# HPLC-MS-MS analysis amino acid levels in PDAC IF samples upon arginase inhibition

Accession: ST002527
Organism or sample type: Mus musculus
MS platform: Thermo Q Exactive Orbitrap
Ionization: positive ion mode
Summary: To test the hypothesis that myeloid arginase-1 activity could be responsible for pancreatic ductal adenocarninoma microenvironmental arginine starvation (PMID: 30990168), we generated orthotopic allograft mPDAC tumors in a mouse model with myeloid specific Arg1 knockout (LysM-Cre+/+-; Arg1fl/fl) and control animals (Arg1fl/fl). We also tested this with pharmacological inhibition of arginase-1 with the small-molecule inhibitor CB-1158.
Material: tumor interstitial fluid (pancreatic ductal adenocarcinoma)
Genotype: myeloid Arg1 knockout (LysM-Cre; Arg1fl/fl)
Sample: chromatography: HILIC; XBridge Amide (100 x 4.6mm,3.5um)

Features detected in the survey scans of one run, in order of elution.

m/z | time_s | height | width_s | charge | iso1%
477.2455 | 229 | 4.3e4 | 7 | - | -
172.1331 | 231 | 3.2e5 | 15 | - | -
485.3566 | 231 | 3.0e5 | 13 | 1 | 27
200.1644 | 231 | 1.2e5 | 14 | - | -
303.2317 | 231 | 1.0e5 | 9 | - | -
211.0965 | 231 | 8.5e4 | 10 | - | -
149.0597 | 231 | 8.2e4 | 14 | - | -
233.0784 | 231 | 7.4e4 | 4 | - | -
415.2918 | 231 | 6.7e4 | 4 | - | -
254.2478 | 231 | 6.7e4 | 7 | - | -
384.2953 | 231 | 6.2e4 | 12 | - | -
84.0807 | 231 | 4.8e4 | 21 | - | -
123.0804 | 231 | 4.4e4 | 22 | - | -
431.2663 | 232 | 6.7e4 | 9 | - | -
451.3636 | 232 | 3.7e4 | 6 | - | -
146.0600 | 234 | 8.3e4 | 15 | - | -
180.1018 | 234 | 2.8e4 | 12 | - | -
198.1277 | 235 | 8.9e4 | 15 | - | -
442.3006 | 235 | 6.6e4 | 13 | 2 | 30
464.3131 | 235 | 4.5e4 | 9 | 2 | 49
472.3286 | 235 | 4.1e4 | 9 | - | -
326.2537 | 235 | 3.2e4 | 16 | - | -
450.3161 | 235 | 3.1e4 | 7 | - | -
184.0733 | 237 | 1.6e5 | 12 | - | -
243.1829 | 237 | 7.3e4 | 12 | - | -
100.0393 | 237 | 3.8e4 | 16 | - | -
86.0236 | 237 | 3.1e4 | 13 | - | -
245.1383 | 237 | 3.0e4 | 10 | - | -
413.2792 | 237 | 2.8e4 | 9 | - | -
90.0913 | 238 | 2.3e5 | 16 | - | -
216.1957 | 238 | 7.0e4 | 15 | - | -
229.1434 | 238 | 6.0e4 | 20 | - | -
124.9998 | 238 | 5.1e4 | 10 | - | -
267.1718 | 238 | 3.9e4 | 10 | - | -
457.3054 | 238 | 3.2e4 | 10 | - | -
309.2267 | 238 | 3.0e4 | 10 | - | -
435.2939 | 238 | 2.6e4 | 6 | - | -
443.3078 | 240 | 6.2e4 | 10 | 2 | 46
402.3934 | 240 | 5.6e4 | 9 | - | -
146.1175 | 240 | 5.0e4 | 13 | - | -
421.2946 | 240 | 4.5e4 | 13 | - | -
486.3266 | 240 | 4.1e4 | 13 | - | -
434.7795 | 240 | 3.3e4 | 7 | - | -
283.1538 | 240 | 3.2e4 | 15 | - | -
326.3778 | 241 | 5.5e5 | 7 | 1 | 19
255.0651 | 241 | 1.2e5 | 15 | 1 | 15
314.3414 | 241 | 9.9e4 | 7 | - | -
264.1806 | 241 | 7.2e4 | 19 | - | -
487.3342 | 241 | 7.0e4 | 10 | 2 | 42
274.1290 | 241 | 5.5e4 | 13 | - | -
388.3932 | 241 | 3.8e4 | 6 | - | -
358.3859 | 241 | 2.7e4 | 6 | - | -
82.0418 | 241 | 2.5e4 | 12 | - | -
330.3363 | 243 | 4.7e5 | 7 | 1 | 21
419.1695 | 243 | 3.1e5 | 12 | 1 | 24
310.2000 | 243 | 2.2e5 | 13 | - | -
436.1961 | 243 | 2.1e5 | 12 | - | -
212.2007 | 243 | 1.3e5 | 12 | - | -
290.1028 | 243 | 9.4e4 | 13 | - | -
251.1854 | 243 | 8.5e4 | 13 | - | -
285.0756 | 243 | 6.3e4 | 12 | - | -
193.0543 | 243 | 4.6e4 | 12 | - | -
257.2224 | 243 | 4.4e4 | 9 | - | -
325.2250 | 243 | 3.4e4 | 13 | - | -
494.4042 | 243 | 3.2e4 | 9 | - | -
441.2015 | 243 | 2.9e4 | 6 | - | -
367.1529 | 243 | 2.4e4 | 9 | - | -
114.0550 | 243 | 2.4e4 | 12 | - | -
315.2750 | 244 | 6.2e4 | 9 | - | -
305.1487 | 244 | 4.4e4 | 6 | - | -
183.1491 | 244 | 2.6e4 | 6 | - | -
141.0658 | 244 | 2.4e4 | 15 | - | -
120.0556 | 246 | 3.7e5 | 11 | - | -
263.2003 | 246 | 3.2e5 | 9 | 1 | 20
316.3206 | 246 | 2.7e5 | 9 | 1 | 18
466.1747 | 246 | 2.5e5 | 9 | - | -
341.1485 | 246 | 7.8e4 | 7 | - | -
357.1222 | 246 | 7.2e4 | 9 | - | -
289.1410 | 246 | 3.1e4 | 6 | - | -
298.3466 | 247 | 7.8e5 | 9 | 1 | 18
296.1844 | 247 | 5.7e5 | 7 | 1 | 9
140.0219 | 247 | 3.8e5 | 9 | - | -
340.3933 | 247 | 3.8e5 | 7 | 1 | 29
313.3211 | 247 | 3.4e5 | 7 | 1 | 24
286.3102 | 247 | 3.3e5 | 9 | 1 | 16
196.0845 | 247 | 3.3e5 | 9 | - | -
276.0872 | 247 | 3.3e5 | 7 | - | -
260.1134 | 247 | 1.6e5 | 7 | - | -
303.1330 | 247 | 1.4e5 | 7 | - | -
122.9953 | 247 | 1.3e5 | 9 | - | -
319.1068 | 247 | 1.2e5 | 9 | - | -
311.2096 | 247 | 1.2e5 | 6 | - | -
285.1098 | 247 | 9.9e4 | 13 | - | -
457.1250 | 247 | 9.6e4 | 10 | - | -
436.3005 | 247 | 9.3e4 | 10 | - | -
414.2870 | 247 | 8.3e4 | 10 | 2 | 40
269.1357 | 247 | 7.5e4 | 7 | - | -
472.3110 | 247 | 6.4e4 | 10 | - | -
287.1591 | 247 | 5.3e4 | 6 | - | -
253.1563 | 247 | 5.3e4 | 5 | - | -
233.0785 | 247 | 4.5e4 | 9 | - | -
345.1307 | 247 | 3.7e4 | 12 | - | -
493.2402 | 247 | 3.5e4 | 7 | - | -
69.0448 | 247 | 3.1e4 | 16 | - | -
312.3619 | 248 | 3.2e5 | 7 | - | -
301.1175 | 248 | 2.7e5 | 5 | - | -
299.1389 | 248 | 2.5e5 | 9 | - | -
317.0910 | 248 | 2.2e5 | 5 | - | -
480.3265 | 248 | 1.3e5 | 6 | - | -
401.2287 | 248 | 1.2e5 | 7 | - | -
458.3131 | 248 | 1.2e5 | 10 | 2 | 35
91.0535 | 248 | 1.2e5 | 7 | - | -
334.3101 | 248 | 1.0e5 | 4 | - | -
285.1234 | 248 | 9.6e4 | 10 | - | -
284.1155 | 248 | 9.3e4 | 7 | - | -
285.1434 | 248 | 8.9e4 | 6 | - | -
319.2263 | 248 | 8.5e4 | 13 | - | -
488.3423 | 248 | 8.0e4 | 6 | - | -
108.0807 | 248 | 7.3e4 | 19 | - | -
428.2852 | 248 | 5.6e4 | 11 | - | -
375.1924 | 248 | 5.1e4 | 6 | - | -
444.3158 | 248 | 4.9e4 | 7 | - | -
137.0709 | 248 | 4.6e4 | 11 | - | -
330.2634 | 248 | 4.2e4 | 6 | - | -
102.0913 | 248 | 4.0e4 | 19 | - | -
142.0862 | 248 | 3.7e4 | 22 | - | -
94.0620 | 248 | 3.0e4 | 18 | - | -
288.2895 | 250 | 7.7e5 | 7 | 1 | 16
187.1440 | 250 | 6.1e5 | 14 | 1 | 10
401.1930 | 250 | 1.7e5 | 7 | - | -
473.3182 | 250 | 1.6e5 | 7 | 2 | 43
429.2922 | 250 | 1.5e5 | 8 | - | -
407.2793 | 250 | 1.5e5 | 7 | - | -
451.3055 | 250 | 1.4e5 | 7 | - | -
240.1804 | 250 | 7.5e4 | 10 | - | -
261.1099 | 250 | 6.3e4 | 17 | - | -
89.0571 | 250 | 6.0e4 | 10 | - | -
91.0518 | 250 | 6.0e4 | 13 | - | -
140.0106 | 250 | 5.9e4 | 9 | - | -
431.2394 | 251 | 7.9e5 | 7 | - | -
258.2790 | 251 | 7.6e5 | 7 | 1 | 16
101.0953 | 251 | 1.7e5 | 7 | - | -
242.2841 | 251 | 1.6e5 | 7 | - | -
243.0992 | 251 | 1.4e5 | 9 | - | -
430.3008 | 251 | 1.3e5 | 7 | - | -
484.4358 | 251 | 1.3e5 | 7 | - | -
282.2786 | 251 | 1.3e5 | 7 | - | -
386.2755 | 251 | 1.2e5 | 7 | - | -
318.2790 | 251 | 9.5e4 | 7 | - | -
246.1520 | 251 | 9.0e4 | 6 | - | -
444.2984 | 251 | 7.8e4 | 9 | - | -
97.0529 | 251 | 7.7e4 | 6 | - | -
223.1538 | 251 | 7.3e4 | 10 | - | -
98.9841 | 251 | 7.3e4 | 19 | - | -
346.3098 | 251 | 6.9e4 | 7 | - | -
319.1512 | 251 | 6.3e4 | 6 | - | -
83.0633 | 251 | 6.2e4 | 19 | - | -
407.2029 | 251 | 5.8e4 | 6 | - | -
224.1157 | 253 | 7.0e5 | 7 | - | -
372.3103 | 253 | 6.9e5 | 7 | 1 | 28
448.3415 | 253 | 6.6e5 | 7 | 1 | 32
482.3234 | 253 | 5.9e5 | 6 | 1 | 29
299.1614 | 253 | 4.2e5 | 7 | - | -
456.4040 | 253 | 3.9e5 | 6 | 1 | 29
353.2322 | 253 | 3.8e5 | 6 | 1 | 18
96.8022 | 253 | 3.7e5 | 9 | - | -
494.3240 | 253 | 3.4e5 | 6 | 1 | 31
370.2943 | 253 | 3.2e5 | 6 | - | -
335.2211 | 253 | 3.1e5 | 7 | - | -
212.1643 | 253 | 2.8e5 | 9 | - | -
469.1959 | 253 | 2.3e5 | 9 | - | -
302.3050 | 253 | 2.2e5 | 6 | - | -
474.3258 | 253 | 2.2e5 | 7 | - | -
430.3898 | 253 | 2.0e5 | 6 | - | -
454.3896 | 253 | 1.9e5 | 7 | - | -
480.3087 | 253 | 1.7e5 | 6 | - | -
215.1753 | 253 | 1.6e5 | 7 | - | -
495.2558 | 253 | 1.6e5 | 7 | - | -
416.3368 | 253 | 1.6e5 | 6 | - | -
451.2294 | 253 | 1.5e5 | 7 | - | -
343.1884 | 253 | 1.5e5 | 6 | - | -
343.2956 | 253 | 1.5e5 | 6 | - | -
184.0732 | 253 | 1.4e5 | 7 | - | -
268.1312 | 253 | 1.3e5 | 10 | - | -
450.3577 | 253 | 1.2e5 | 6 | - | -
452.3737 | 253 | 1.2e5 | 6 | - | -
494.3591 | 253 | 1.1e5 | 7 | - | -
440.3374 | 253 | 1.1e5 | 7 | - | -
106.2910 | 253 | 1.0e5 | 9 | - | -
372.2744 | 253 | 1.0e5 | 6 | - | -
358.2423 | 253 | 9.7e4 | 7 | - | -
422.3246 | 253 | 8.5e4 | 6 | - | -
453.2222 | 253 | 8.5e4 | 9 | - | -
489.2937 | 253 | 8.1e4 | 9 | - | -
277.1175 | 253 | 7.7e4 | 9 | - | -
442.3525 | 253 | 7.7e4 | 6 | - | -
228.1594 | 253 | 7.0e4 | 9 | - | -
268.2034 | 253 | 6.6e4 | 13 | - | -
298.2737 | 253 | 6.4e4 | 9 | - | -
119.0896 | 253 | 5.8e4 | 104 | - | -
342.2485 | 253 | 5.7e4 | 7 | - | -
111.3153 | 253 | 5.1e4 | 6 | - | -
353.3527 | 253 | 5.0e4 | 6 | - | -
423.2128 | 253 | 4.9e4 | 10 | - | -
375.2141 | 253 | 4.8e4 | 14 | - | -
248.1856 | 253 | 4.8e4 | 16 | - | -
363.1783 | 253 | 3.9e4 | 10 | - | -
148.0967 | 253 | 3.5e4 | 64 | - | -
398.3255 | 254 | 5.8e5 | 6 | 1 | 28
228.2685 | 254 | 4.8e5 | 7 | 1 | 17
464.3132 | 254 | 4.1e5 | 7 | 1 | 25
218.9818 | 254 | 4.0e5 | 23 | - | -
484.2063 | 254 | 3.8e5 | 6 | - | -
301.2847 | 254 | 2.7e5 | 7 | - | -
391.1882 | 254 | 2.6e5 | 7 | 1 | 28
288.2279 | 254 | 2.4e5 | 24 | - | -
329.3157 | 254 | 2.1e5 | 7 | - | -
246.2062 | 254 | 2.1e5 | 23 | 1 | 20
305.1359 | 254 | 2.0e5 | 23 | - | -
460.3107 | 254 | 1.9e5 | 6 | - | -
468.3079 | 254 | 1.9e5 | 6 | - | -
481.2399 | 254 | 1.8e5 | 7 | - | -
396.3102 | 254 | 1.8e5 | 6 | - | -
402.3582 | 254 | 1.8e5 | 7 | - | -
489.1625 | 254 | 1.7e5 | 9 | - | -
454.2916 | 254 | 1.7e5 | 6 | - | -
437.2143 | 254 | 1.7e5 | 7 | - | -
478.2916 | 254 | 1.7e5 | 7 | - | -
328.2326 | 254 | 1.6e5 | 6 | - | -
317.2112 | 254 | 1.6e5 | 7 | - | -
214.2528 | 254 | 1.5e5 | 16 | - | -
344.2788 | 254 | 1.4e5 | 6 | - | -
416.2853 | 254 | 1.4e5 | 6 | - | -
446.2956 | 254 | 1.3e5 | 6 | - | -
402.2685 | 254 | 1.3e5 | 6 | - | -
462.2977 | 254 | 1.3e5 | 7 | - | -
490.3228 | 254 | 1.2e5 | 6 | - | -
444.3687 | 254 | 1.2e5 | 6 | - | -
349.1628 | 254 | 1.2e5 | 7 | - | -
203.0078 | 254 | 1.2e5 | 29 | - | -
423.1984 | 254 | 9.8e4 | 25 | - | -
201.1596 | 254 | 9.7e4 | 11 | - | -
273.2288 | 254 | 9.5e4 | 6 | - | -
352.2473 | 254 | 9.4e4 | 10 | - | -
267.1803 | 254 | 8.6e4 | 9 | - | -
464.3352 | 254 | 8.3e4 | 6 | - | -
371.3268 | 254 | 7.8e4 | 6 | - | -
476.2523 | 254 | 7.7e4 | 6 | - | -
489.3139 | 254 | 7.5e4 | 9 | - | -
337.2367 | 254 | 6.9e4 | 9 | - | -
423.7757 | 254 | 5.3e4 | 7 | - | -
418.2437 | 254 | 5.1e4 | 13 | - | -
306.2383 | 254 | 4.9e4 | 13 | - | -
172.0968 | 254 | 4.7e4 | 14 | - | -
158.0810 | 254 | 4.7e4 | 30 | - | -
416.3719 | 254 | 4.0e4 | 11 | - | -
140.1076 | 255 | 4.3e4 | 46 | - | -
75.0555 | 255 | 3.9e4 | 67 | - | -
240.0654 | 257 | 1.3e5 | 16 | - | -
163.1327 | 257 | 8.8e4 | 23 | - | -
224.0879 | 257 | 6.9e4 | 13 | - | -
263.0313 | 257 | 3.8e4 | 9 | - | -
199.0389 | 258 | 5.0e5 | 19 | - | -
183.0614 | 258 | 1.9e5 | 23 | - | -
262.2013 | 258 | 1.8e5 | 29 | - | -
199.9989 | 258 | 1.3e5 | 54 | - | -
158.0123 | 258 | 1.0e5 | 20 | - | -
218.0335 | 258 | 9.3e4 | 16 | - | -
213.9342 | 258 | 7.6e4 | 17 | - | -
339.0176 | 258 | 6.9e4 | 12 | - | -
184.0454 | 258 | 5.0e4 | 19 | - | -
208.0748 | 258 | 4.9e4 | 13 | - | -
182.0255 | 258 | 4.5e4 | 19 | - | -
254.9110 | 258 | 3.4e4 | 13 | - | -
230.9165 | 258 | 2.8e4 | 14 | - | -
185.0590 | 258 | 2.5e4 | 10 | - | -
200.0229 | 260 | 6.2e5 | 22 | 1 | 7
140.0017 | 260 | 6.1e5 | 25 | - | -
203.2230 | 260 | 5.6e5 | 12 | 1 | 9
206.0773 | 260 | 2.6e5 | 20 | - | -
196.9522 | 260 | 2.4e5 | 22 | - | -
200.9965 | 260 | 2.2e5 | 41 | - | -
88.0757 | 260 | 1.7e5 | 92 | - | -
185.0212 | 260 | 1.4e5 | 22 | - | -
102.0549 | 260 | 1.2e5 | 57 | - | -
225.0718 | 260 | 1.1e5 | 20 | - | -
176.1134 | 260 | 7.6e4 | 49 | - | -
139.0178 | 260 | 7.3e4 | 27 | - | -
198.0104 | 260 | 7.2e4 | 17 | - | -
211.2731 | 260 | 6.8e4 | 9 | - | -
288.3006 | 260 | 6.3e4 | 15 | - | -
297.9907 | 260 | 5.6e4 | 15 | - | -
206.0274 | 260 | 5.3e4 | 20 | - | -
98.9749 | 260 | 4.7e4 | 20 | - | -
124.0240 | 260 | 4.5e4 | 20 | - | -
175.0011 | 260 | 3.6e4 | 25 | - | -
344.9836 | 260 | 3.3e4 | 16 | - | -
197.9604 | 260 | 2.9e4 | 14 | - | -
215.9315 | 260 | 2.9e4 | 6 | - | -
244.7868 | 260 | 2.8e4 | 7 | - | -
114.0549 | 260 | 2.5e4 | 69 | - | -
222.0049 | 261 | 6.9e5 | 23 | 1 | 7
199.0011 | 261 | 6.2e5 | 44 | - | -
202.9692 | 261 | 6.1e5 | 23 | - | -
237.9788 | 261 | 5.7e5 | 22 | 1 | 7
234.9170 | 261 | 3.8e5 | 22 | - | -
278.9555 | 261 | 3.7e5 | 17 | - | -
146.0188 | 261 | 3.5e5 | 31 | - | -
294.9291 | 261 | 2.7e5 | 19 | - | -
296.1843 | 261 | 2.6e5 | 15 | - | -
186.9953 | 261 | 2.2e5 | 25 | - | -
310.1999 | 261 | 1.8e5 | 13 | - | -
315.1103 | 261 | 1.6e5 | 7 | - | -
435.3159 | 261 | 1.6e5 | 6 | - | -
300.9460 | 261 | 1.5e5 | 19 | - | -
170.1287 | 261 | 1.4e5 | 50 | - | -
220.9413 | 261 | 1.3e5 | 22 | - | -
129.1385 | 261 | 1.2e5 | 13 | - | -
215.2229 | 261 | 1.2e5 | 17 | - | -
284.9721 | 261 | 1.1e5 | 19 | - | -
262.9821 | 261 | 1.0e5 | 22 | - | -
316.9198 | 261 | 1.0e5 | 14 | - | -
376.9319 | 261 | 1.0e5 | 14 | - | -
161.9927 | 261 | 9.8e4 | 19 | - | -
282.1688 | 261 | 9.5e4 | 16 | - | -
360.9579 | 261 | 8.4e4 | 19 | - | -
61.0286 | 261 | 7.9e4 | 42 | - | -
236.9153 | 261 | 6.9e4 | 20 | - | -
60.0640 | 261 | 6.9e4 | 78 | - | -
296.9275 | 261 | 6.8e4 | 19 | - | -
398.2407 | 261 | 6.1e4 | 16 | - | -
266.1517 | 261 | 5.3e4 | 12 | - | -
102.0913 | 261 | 5.1e4 | 73 | - | -
216.0275 | 261 | 4.1e4 | 22 | - | -
104.1070 | 261 | 4.1e4 | 47 | - | -
170.8542 | 261 | 3.9e4 | 14 | - | -
89.1072 | 261 | 3.7e4 | 22 | - | -
280.9540 | 261 | 3.6e4 | 14 | - | -
285.1097 | 261 | 3.4e4 | 13 | - | -
196.0843 | 261 | 3.3e4 | 31 | - | -
247.0039 | 261 | 3.3e4 | 13 | - | -
186.8282 | 261 | 3.1e4 | 10 | - | -
392.9058 | 261 | 3.0e4 | 14 | - | -
254.9608 | 261 | 2.6e4 | 12 | - | -
80.9479 | 263 | 2.0e5 | 13 | - | -
94.9296 | 263 | 5.3e4 | 19 | - | -
116.8908 | 263 | 5.0e4 | 22 | - | -
94.0620 | 263 | 4.9e4 | 64 | - | -
106.0862 | 263 | 4.9e4 | 52 | - | -
260.0441 | 263 | 3.5e4 | 12 | - | -
204.9672 | 263 | 3.2e4 | 26 | - | -
202.1800 | 264 | 3.8e5 | 85 | - | -
192.2307 | 264 | 5.0e4 | 48 | - | -
121.9743 | 264 | 4.7e4 | 32 | - | -
150.0583 | 264 | 4.0e4 | 46 | - | -
98.0712 | 264 | 3.2e4 | 70 | - | -
93.0650 | 264 | 3.0e4 | 66 | - | -
359.3708 | 264 | 2.8e4 | 23 | - | -
150.1124 | 264 | 2.4e4 | 19 | - | -
122.9953 | 264 | 2.4e4 | 12 | - | -
184.1807 | 266 | 1.1e5 | 73 | - | -
239.0690 | 266 | 2.7e4 | 21 | - | -
297.1881 | 266 | 2.5e4 | 13 | - | -
158.1539 | 267 | 1.6e5 | 75 | - | -
245.1358 | 267 | 3.1e4 | 36 | - | -
139.0865 | 267 | 2.5e4 | 68 | - | -
240.9532 | 267 | 2.4e4 | 16 | - | -
124.0869 | 269 | 4.6e5 | 72 | 1 | 7
117.1134 | 269 | 2.0e5 | 61 | - | -
153.0901 | 269 | 1.9e5 | 61 | - | -
113.1073 | 269 | 9.6e4 | 78 | - | -
155.0870 | 269 | 5.9e4 | 60 | - | -
160.1160 | 269 | 3.9e4 | 62 | - | -
273.8030 | 269 | 2.5e4 | 18 | - | -
225.0292 | 270 | 1.3e5 | 41 | - | -
379.1726 | 270 | 8.6e4 | 41 | - | -
289.1619 | 270 | 7.1e4 | 33 | - | -
245.0255 | 270 | 5.8e4 | 39 | - | -
286.2124 | 270 | 4.1e4 | 47 | - | -
410.2659 | 270 | 2.6e4 | 13 | - | -
335.1462 | 271 | 8.9e4 | 50 | - | -
120.1034 | 271 | 3.5e4 | 52 | - | -
239.0664 | 271 | 3.3e4 | 41 | - | -
240.0760 | 273 | 2.8e4 | 36 | - | -
319.1726 | 274 | 4.7e4 | 40 | - | -
291.1202 | 279 | 2.5e5 | 45 | - | -
75.0441 | 279 | 7.7e4 | 34 | - | -
92.1102 | 279 | 3.0e4 | 63 | - | -
372.7569 | 279 | 2.6e4 | 17 | - | -
74.0600 | 280 | 3.2e5 | 62 | - | -
152.0706 | 280 | 2.4e4 | 9 | - | -
191.0080 | 282 | 3.2e5 | 26 | 1 | 6
275.1463 | 282 | 1.5e5 | 40 | - | -
204.8312 | 282 | 6.1e4 | 42 | - | -
155.1178 | 282 | 6.0e4 | 51 | - | -
150.0549 | 282 | 2.7e4 | 34 | - | -
288.9849 | 282 | 2.6e4 | 15 | - | -
230.1151 | 283 | 6.5e5 | 19 | 1 | 14
174.1488 | 283 | 4.9e5 | 31 | 1 | 8
206.9819 | 283 | 2.7e5 | 25 | 1 | 8
